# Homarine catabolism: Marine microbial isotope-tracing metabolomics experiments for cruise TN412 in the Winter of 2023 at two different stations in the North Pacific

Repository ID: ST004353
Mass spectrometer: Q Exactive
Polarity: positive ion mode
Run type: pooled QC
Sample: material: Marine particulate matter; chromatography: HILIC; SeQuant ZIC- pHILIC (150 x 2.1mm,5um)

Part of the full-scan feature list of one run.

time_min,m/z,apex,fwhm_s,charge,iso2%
7.91,172.110,3.4e4,16,-,-
7.91,252.025,2.9e4,12,-,-
7.92,355.369,4.1e4,19,-,-
7.92,282.030,3.2e4,24,-,-
7.94,244.118,3.6e4,17,-,-
7.94,181.122,2.5e4,6,-,-
7.95,112.051,7.7e4,6,-,-
7.95,192.123,3.6e4,13,-,-
7.95,310.311,3.4e4,10,-,-
7.95,128.071,2.8e4,8,-,-
7.98,62.983,9.4e4,68,-,-
7.98,163.076,4.9e4,28,-,-
7.98,227.184,3.9e4,24,-,-
8.00,139.123,6.3e4,34,-,-
8.00,112.421,3.6e4,16,-,-
8.00,112.200,2.4e4,44,-,-
8.01,151.097,3.5e4,17,-,-
8.03,228.007,5.7e4,37,-,-
8.03,118.154,4.5e4,5,-,-
8.03,150.027,3.6e4,11,-,-
8.03,108.081,2.6e4,6,-,-
8.04,235.081,1.1e5,130,-,-
8.04,212.033,9.8e4,57,-,-
8.04,124.041,7.9e4,38,-,-
8.06,176.140,1.7e5,12,-,-
8.06,112.051,7.8e4,13,-,-
8.06,117.103,4.6e4,13,-,-
8.07,80.050,1.0e5,118,-,-
8.07,191.111,7.1e4,12,-,-
8.07,105.045,4.1e4,99,-,-
8.09,252.049,1.2e5,127,-,-
8.09,122.094,1.2e5,7,-,-
8.09,165.114,3.9e4,17,-,-
8.09,100.025,3.6e4,17,-,-
8.10,141.066,2.1e5,12,-,-
8.10,112.062,1.5e5,8,-,-
8.10,60.065,9.6e4,53,-,-
8.10,117.754,8.3e4,13,-,-
8.10,118.420,7.8e4,5,-,-
8.10,113.046,7.3e4,8,-,-
